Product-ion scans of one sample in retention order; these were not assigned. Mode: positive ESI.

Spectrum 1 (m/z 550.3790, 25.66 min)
184.000: 18
392.278: 10
532.377: 100
533.068: 6

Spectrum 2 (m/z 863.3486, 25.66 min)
116.966: 39
170.116: 3
171.117: 4
184.070: 13
195.033: 100
198.110: 7
199.113: 4
207.994: 4
397.129: 2
771.067: 2
776.518: 7

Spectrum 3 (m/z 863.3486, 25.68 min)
194.983: 94
198.049: 17
199.112: 21
572.376: 19
585.230: 17
596.308: 16
655.669: 16
662.765: 28
669.312: 39
678.584: 24
709.483: 23
717.572: 68
736.611: 17
775.714: 83
776.537: 100
781.526: 45
803.513: 31
804.678: 51
805.599: 18
844.931: 45
845.691: 61
846.588: 37

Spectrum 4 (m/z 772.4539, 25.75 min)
184.070: 100
346.682: 7
383.225: 9
405.658: 9
406.328: 7
411.499: 7
507.366: 7
512.341: 10
589.800: 9
607.717: 9
613.506: 13
674.080: 7
687.261: 14
713.981: 9
714.606: 13
729.592: 29
736.851: 7
745.175: 8
747.979: 16
749.482: 6
754.431: 38
755.438: 58

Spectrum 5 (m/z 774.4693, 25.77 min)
184.029: 100
186.046: 14
327.108: 10
506.314: 21
565.590: 11
589.500: 31
591.372: 9
602.378: 11
659.338: 9
675.607: 15
676.592: 14
689.332: 11
692.369: 16
712.075: 10
713.465: 14
714.499: 25
716.639: 9
718.438: 15
730.496: 11
739.567: 9
756.569: 49
757.608: 24

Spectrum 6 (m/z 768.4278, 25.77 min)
100.111: 65
101.912: 3
146.979: 14
181.024: 4
182.964: 3
184.071: 100
236.148: 3
313.116: 7
313.981: 4
369.177: 13
432.226: 3
454.851: 4
533.707: 3
541.707: 3
543.803: 3
557.189: 8
573.235: 3
613.258: 9
652.142: 3
669.331: 4
678.236: 3
725.387: 3

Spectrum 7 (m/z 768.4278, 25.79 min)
163.173: 3
184.067: 6
402.242: 5
435.285: 4
439.388: 4
441.536: 3
490.247: 3
530.269: 8
550.401: 6
564.504: 3
578.304: 3
613.289: 12
669.448: 90
681.730: 3
694.398: 3
708.496: 26
709.561: 100
710.515: 5
724.433: 21
740.504: 4
750.552: 11
751.531: 8

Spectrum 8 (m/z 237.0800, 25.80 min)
116.966: 80
134.977: 11
152.987: 3
195.033: 100
237.080: 7

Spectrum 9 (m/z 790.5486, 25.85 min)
184.094: 4
184.988: 2
453.114: 2
591.360: 6
605.656: 100
647.572: 2
691.353: 4
692.554: 3
729.683: 3
731.705: 14
761.651: 2
772.441: 14
773.693: 18

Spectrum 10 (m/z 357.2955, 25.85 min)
95.084: 39
97.063: 11
97.100: 23
107.084: 17
109.100: 30
111.115: 12
115.037: 22
121.099: 59
123.115: 15
132.064: 11
135.115: 58
149.130: 30
163.146: 17
177.161: 10
227.922: 18
247.238: 75
265.249: 50
267.964: 33
287.003: 31
316.854: 100
326.849: 21
339.283: 30

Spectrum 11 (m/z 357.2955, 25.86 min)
115.061: 5
133.092: 4
199.154: 2
227.110: 4
245.210: 19
247.140: 23
265.200: 100
283.169: 71
325.219: 4
329.323: 3
339.252: 91
340.172: 3

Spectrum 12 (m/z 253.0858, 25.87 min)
95.085: 7
98.983: 5
108.925: 41
109.100: 8
116.966: 27
123.115: 5
125.094: 4
126.935: 11
132.961: 16
137.130: 5
150.953: 12
150.971: 6
168.982: 100
193.000: 14
195.033: 37
207.205: 4
211.028: 11
217.190: 7
229.920: 61
235.165: 9
235.201: 8
239.915: 19

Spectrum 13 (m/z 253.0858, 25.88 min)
83.103: 2
97.117: 2
133.103: 4
137.159: 4
141.187: 2
161.164: 4
168.998: 7
171.095: 4
175.053: 5
177.079: 11
179.107: 3
193.069: 54
195.057: 96
195.949: 3
197.190: 6
207.144: 8
210.990: 87
217.106: 11
234.229: 5
235.196: 100

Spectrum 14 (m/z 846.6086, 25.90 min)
562.138: 5
596.540: 4
639.767: 4
661.627: 100
737.333: 4
745.287: 4
747.475: 6
748.771: 4
759.447: 18
761.226: 7
762.795: 5
776.503: 4
785.905: 5
786.615: 11
787.767: 12
802.207: 4
803.368: 4
810.905: 4
819.150: 4
824.519: 6
828.460: 43
829.515: 14

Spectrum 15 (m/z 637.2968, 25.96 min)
184.071: 15
185.074: 2
337.019: 7
353.182: 10
393.081: 17
469.111: 5
525.171: 41
581.233: 100
581.321: 2

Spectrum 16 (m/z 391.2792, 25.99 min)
71.082: 8
113.118: 27
148.914: 83
166.976: 17
251.028: 14
260.996: 22
279.086: 100
331.091: 2
373.230: 9

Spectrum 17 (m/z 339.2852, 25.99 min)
93.069: 3
95.084: 17
97.064: 3
97.100: 13
107.084: 4
109.100: 12
111.079: 3
111.115: 6
121.100: 13
123.115: 5
135.115: 13
137.131: 3
139.110: 3
149.130: 9
151.146: 3
163.146: 5
165.161: 3
177.161: 3
247.239: 12
265.249: 23
309.321: 5
339.285: 100

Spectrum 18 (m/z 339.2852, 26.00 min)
95.131: 2
97.107: 2
109.108: 3
121.051: 3
123.148: 2
135.085: 3
149.128: 4
151.137: 2
163.060: 3
165.202: 3
167.183: 2
177.057: 4
185.140: 2
199.173: 3
213.096: 3
247.163: 27
265.175: 100
283.164: 28
303.335: 2
309.327: 6
321.221: 11
322.268: 2

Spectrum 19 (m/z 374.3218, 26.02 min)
92.051: 2
241.050: 3
243.045: 2
255.281: 6
283.307: 2
291.191: 2
299.371: 3
307.289: 4
311.229: 4
314.276: 5
315.217: 3
328.271: 3
332.284: 6
339.278: 7
342.025: 3
346.823: 2
356.258: 32
357.231: 100
358.076: 4

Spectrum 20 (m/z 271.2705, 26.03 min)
140.989: 7
147.079: 3
158.152: 11
159.147: 34
179.004: 5
181.031: 9
193.019: 10
213.908: 6
229.157: 3
229.920: 14
230.924: 13
231.918: 100
239.915: 3
240.919: 5
241.914: 21
254.106: 3

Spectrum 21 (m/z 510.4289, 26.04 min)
97.100: 5
104.106: 83
111.115: 3
117.090: 5
124.998: 2
133.084: 100
177.110: 25
184.070: 14
195.120: 6
239.146: 6
283.171: 15
299.290: 2
493.402: 3

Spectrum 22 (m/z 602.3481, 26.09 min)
166.020: 25
211.094: 1
219.171: 16
241.153: 2
384.185: 22
515.305: 1
602.348: 100

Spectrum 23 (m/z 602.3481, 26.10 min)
165.944: 28
219.185: 4
241.082: 5
384.151: 100
497.346: 4
584.474: 3

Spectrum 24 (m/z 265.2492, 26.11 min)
95.084: 6
97.063: 1
97.100: 6
107.084: 1
109.100: 5
111.079: 3
111.115: 4
121.100: 7
123.115: 3
135.115: 8
137.131: 2
139.110: 1
149.130: 5
151.146: 3
163.146: 2
165.161: 2
177.161: 1
222.974: 22
223.975: 16
224.976: 2
247.239: 18
265.249: 100

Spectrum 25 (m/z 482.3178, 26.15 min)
104.023: 4
283.199: 2
341.262: 27
464.278: 100
465.315: 11

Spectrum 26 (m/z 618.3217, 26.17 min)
220.116: 14
300.203: 14
337.273: 14
350.090: 19
390.376: 29
424.277: 15
425.449: 14
472.468: 24
484.181: 23
496.599: 45
497.841: 19
513.406: 29
530.202: 17
532.976: 35
559.414: 100
562.288: 50
571.155: 17
573.987: 53
576.567: 29
590.616: 23
600.154: 44
601.449: 27

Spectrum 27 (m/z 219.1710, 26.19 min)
119.034: 13
121.149: 5
123.127: 6
131.063: 7
135.040: 11
141.030: 11
142.970: 4
145.104: 56
154.125: 6
156.989: 7
158.083: 27
159.126: 21
159.960: 9
173.029: 26
175.010: 12
177.057: 17
178.033: 20
201.096: 100
203.114: 66

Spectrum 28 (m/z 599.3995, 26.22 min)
104.106: 2
164.114: 2
219.171: 86
220.174: 100
221.177: 38
540.303: 6

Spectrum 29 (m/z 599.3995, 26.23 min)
204.165: 3
219.127: 100
220.194: 92
221.091: 48
358.092: 2
425.386: 2
432.210: 2
452.343: 2
525.410: 2
526.335: 7
539.169: 3
540.263: 5
555.309: 2
581.307: 16
582.351: 55
599.406: 13

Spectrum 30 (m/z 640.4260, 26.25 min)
372.213: 5
380.281: 7
381.300: 6
422.209: 6
440.225: 7
499.289: 6
519.371: 5
520.179: 6
536.302: 6
553.231: 5
555.197: 12
564.438: 6
577.036: 12
580.116: 7
580.983: 8
582.323: 9
583.353: 9
584.326: 100
622.034: 9
622.780: 13
623.561: 17
625.980: 6

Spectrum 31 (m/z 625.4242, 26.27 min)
184.024: 18
219.178: 36
319.190: 19
327.349: 15
351.206: 21
381.337: 17
406.252: 54
407.219: 100
479.317: 34
484.421: 16
501.495: 24
520.373: 28
538.368: 18
540.434: 53
544.304: 15
551.241: 29
562.310: 22
565.133: 46
569.408: 19
589.433: 26
607.574: 68
608.320: 15

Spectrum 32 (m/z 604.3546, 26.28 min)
95.084: 1
166.020: 41
167.024: 9
168.024: 4
219.171: 17
220.174: 21
221.177: 7
241.153: 2
242.156: 3
384.184: 8
385.187: 17
386.190: 13
604.354: 100

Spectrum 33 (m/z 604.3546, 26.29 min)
149.115: 6
165.986: 47
167.010: 11
168.105: 4
219.180: 11
221.203: 4
241.235: 4
306.226: 4
384.210: 49
385.156: 100
386.169: 71
482.239: 4
519.103: 5
530.579: 5
543.168: 9
545.677: 6
546.382: 5
560.091: 6
586.280: 12
587.222: 11
594.771: 4
596.010: 6

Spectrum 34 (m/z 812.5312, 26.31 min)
207.911: 89
376.137: 7
454.233: 11
528.411: 7
530.341: 5
594.398: 5
605.618: 100
627.593: 83
689.394: 5
714.594: 37
715.409: 7
725.623: 78
727.360: 10
733.296: 5
752.441: 24
753.704: 13
754.713: 9
769.458: 11
776.817: 7
779.624: 6
780.469: 5
794.438: 25

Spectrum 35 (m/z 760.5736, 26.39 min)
183.963: 100
281.051: 6
282.012: 3
283.049: 4
355.091: 3
431.153: 5
503.215: 4
504.124: 6
505.035: 5
506.130: 3
518.113: 3
547.397: 8
575.539: 12
606.565: 7
619.520: 3
675.365: 3
700.546: 6
701.498: 8
704.825: 3
725.571: 4
742.562: 17
743.487: 11

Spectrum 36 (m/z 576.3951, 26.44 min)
184.049: 18
392.284: 3
471.347: 2
489.436: 3
516.329: 3
558.406: 100
559.334: 16
568.031: 2

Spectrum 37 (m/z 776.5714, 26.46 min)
184.040: 26
233.902: 4
238.199: 5
366.340: 5
538.457: 8
576.682: 4
591.576: 100
602.405: 4
635.053: 4
673.333: 10
678.622: 5
689.424: 9
691.294: 15
694.462: 5
702.295: 5
715.818: 10
716.561: 4
717.669: 6
758.217: 27
759.722: 16
766.281: 4
768.223: 8

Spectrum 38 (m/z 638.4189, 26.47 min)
153.970: 5
184.071: 8
186.785: 5
221.123: 6
264.256: 5
333.970: 6
338.340: 6
354.277: 5
388.109: 6
394.086: 8
395.082: 10
526.177: 14
527.181: 30
550.852: 5
582.237: 20
583.240: 100
610.065: 7

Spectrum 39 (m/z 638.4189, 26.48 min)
380.338: 3
439.431: 3
527.227: 4
582.269: 21
583.247: 100
621.373: 8
622.490: 2

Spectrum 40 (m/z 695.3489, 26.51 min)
104.105: 6
150.910: 5
167.078: 4
184.070: 100
185.074: 9
246.129: 6
279.737: 5
281.059: 5
288.147: 5
296.127: 5
343.253: 5
355.874: 5
437.205: 8
438.203: 7
454.132: 5
506.347: 16
524.026: 5
687.300: 5

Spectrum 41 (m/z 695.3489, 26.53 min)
184.131: 100
437.314: 52
506.530: 77
507.508: 29
521.394: 27
532.302: 40
533.537: 25
565.538: 24
573.583: 24
580.799: 25
597.661: 33
610.294: 55
619.495: 33
636.446: 40
637.602: 35
646.408: 28
653.290: 27
663.557: 36
676.564: 56
677.476: 89
678.328: 48
681.707: 36

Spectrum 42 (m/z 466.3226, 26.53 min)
133.084: 5
155.008: 4
294.311: 100
312.322: 47
392.287: 12
448.312: 22
466.320: 29

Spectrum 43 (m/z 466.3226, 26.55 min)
312.322: 28
423.280: 4
448.293: 100
449.391: 64

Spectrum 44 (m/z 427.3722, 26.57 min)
95.085: 3
101.058: 51
107.048: 3
109.100: 4
111.043: 100
129.053: 58
137.129: 2
147.063: 8
157.202: 2
226.865: 3
238.753: 2
269.207: 7
324.321: 10
327.229: 3
338.996: 7
353.242: 2
371.253: 8
409.306: 4
415.277: 2

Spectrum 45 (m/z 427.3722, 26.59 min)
111.029: 4
129.037: 14
141.090: 2
269.136: 100
287.234: 21
311.301: 7
324.381: 4
369.148: 2
371.320: 4
409.345: 12
410.232: 3

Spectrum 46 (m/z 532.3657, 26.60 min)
104.106: 39
473.293: 100
532.366: 10

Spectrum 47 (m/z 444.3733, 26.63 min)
98.945: 11
268.162: 12
274.774: 18
311.217: 51
312.021: 10
314.175: 19
325.183: 16
341.129: 10
360.054: 12
368.369: 20
369.003: 11
371.283: 15
384.079: 16
385.242: 31
388.278: 14
407.918: 10
409.232: 15
414.369: 12
426.282: 100
427.287: 48
433.294: 10
434.734: 22

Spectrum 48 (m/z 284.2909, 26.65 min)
84.041: 5
139.920: 9
154.971: 5
172.188: 8
176.960: 7
199.040: 9
200.098: 7
210.122: 5
223.105: 6
224.195: 11
226.259: 5
227.111: 6
229.987: 5
239.147: 15
242.280: 12
248.304: 35
249.181: 11
254.145: 9
256.034: 6
265.219: 8
266.145: 100
267.118: 16

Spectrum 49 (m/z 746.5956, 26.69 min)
183.979: 100
184.905: 2
482.449: 2
529.379: 2
547.224: 6
561.528: 3
605.600: 11
631.588: 2
687.335: 4
690.489: 2
711.100: 3
715.713: 3
728.358: 7
729.355: 12
737.719: 2

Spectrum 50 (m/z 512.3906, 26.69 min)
104.106: 100
105.109: 35
106.109: 5
124.998: 4
184.071: 18
185.074: 8
186.075: 5
512.390: 64

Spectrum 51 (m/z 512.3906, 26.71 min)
105.117: 61
106.045: 17
184.130: 11
327.184: 19
367.808: 7
426.235: 6
427.207: 18
435.452: 16
441.310: 7
452.323: 12
453.443: 16
454.229: 18
466.461: 14
468.002: 10
469.018: 8
471.323: 9
477.274: 7
480.280: 13
494.443: 72
495.445: 100
496.437: 6
503.856: 24

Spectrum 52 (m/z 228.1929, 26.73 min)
151.117: 2
175.106: 33
193.121: 79
210.178: 15
211.106: 100

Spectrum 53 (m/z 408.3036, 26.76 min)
220.127: 23
221.163: 74
222.115: 19
248.251: 10
249.151: 33
250.213: 100
266.181: 56
268.257: 5
278.344: 6
285.926: 5
312.295: 7
334.383: 7
347.844: 17
348.931: 7
362.326: 56
363.353: 6
366.116: 6
372.439: 8
376.330: 5
390.263: 26
391.372: 9
406.329: 25

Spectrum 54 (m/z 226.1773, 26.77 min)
163.157: 5
173.098: 29
191.106: 36
198.161: 2
208.134: 100
209.092: 73

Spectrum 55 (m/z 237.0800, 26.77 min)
116.966: 100
134.977: 10
152.987: 3
195.033: 68

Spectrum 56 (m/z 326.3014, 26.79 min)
95.085: 2
97.100: 1
109.100: 1
123.115: 1
153.068: 1
206.051: 1
223.975: 1
224.976: 6
229.098: 1
233.033: 2
234.163: 1
239.233: 1
251.043: 1
266.002: 8
266.137: 1
266.985: 19
326.301: 100

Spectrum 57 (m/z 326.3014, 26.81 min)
88.096: 39
109.106: 3
123.095: 3
151.082: 5
183.084: 14
214.026: 3
233.059: 2
234.041: 4
238.060: 3
239.288: 7
262.206: 2
266.033: 23
267.028: 15
268.143: 4
280.108: 7
282.343: 2
290.151: 4
291.263: 4
298.252: 3
308.273: 42
309.256: 15
326.302: 100

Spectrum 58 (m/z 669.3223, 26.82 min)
165.029: 7
195.039: 100
307.105: 4
313.115: 3
363.167: 13
369.177: 11
419.230: 2
501.136: 4
557.198: 48
613.260: 47
669.322: 14

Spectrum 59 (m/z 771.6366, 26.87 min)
183.948: 35
184.833: 12
341.034: 15
384.304: 22
489.668: 13
527.253: 20
577.065: 14
669.418: 38
671.452: 19
673.290: 12
683.511: 15
685.498: 14
686.465: 19
711.375: 50
712.583: 100
713.239: 22
714.277: 16
727.404: 14
728.513: 23
741.207: 15
753.499: 45
754.580: 86

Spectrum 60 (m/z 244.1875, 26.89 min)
163.194: 3
181.187: 3
198.216: 9
209.092: 13
216.243: 10
226.159: 19
227.125: 100

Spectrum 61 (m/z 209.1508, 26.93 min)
107.029: 4
131.165: 3
133.166: 2
147.111: 6
149.093: 15
151.153: 4
153.109: 8
163.085: 15
166.178: 3
167.181: 3
173.116: 64
174.124: 3
181.200: 4
191.117: 100
192.224: 20

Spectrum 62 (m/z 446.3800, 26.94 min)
223.028: 8
225.076: 6
279.135: 11
335.092: 32
340.241: 7
341.696: 8
342.408: 7
344.127: 6
344.998: 7
361.065: 6
365.140: 6
384.426: 8
386.185: 22
387.441: 13
391.190: 100
402.182: 13
405.178: 7
411.405: 27
419.164: 7
428.362: 67
429.229: 96
430.164: 34

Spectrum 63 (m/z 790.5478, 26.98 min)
183.990: 3
263.172: 3
344.241: 3
452.186: 6
505.445: 3
524.243: 3
530.891: 4
591.448: 5
597.561: 3
605.565: 100
667.462: 4
672.347: 3
687.023: 8
692.566: 3
697.294: 4
702.508: 6
715.674: 4
730.511: 13
731.541: 15
772.482: 7
773.597: 8
781.617: 5

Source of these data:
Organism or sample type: Homo sapiens
Acquired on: LTQ Orbitrap Velos
Treatment: pandemic H1N1 influenza virus (Cal04)
Extract: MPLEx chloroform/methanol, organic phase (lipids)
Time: 7 h
Method: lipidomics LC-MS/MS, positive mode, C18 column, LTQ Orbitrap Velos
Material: cultured lung cells, lipid extract
Strain: Calu-3
Dataset: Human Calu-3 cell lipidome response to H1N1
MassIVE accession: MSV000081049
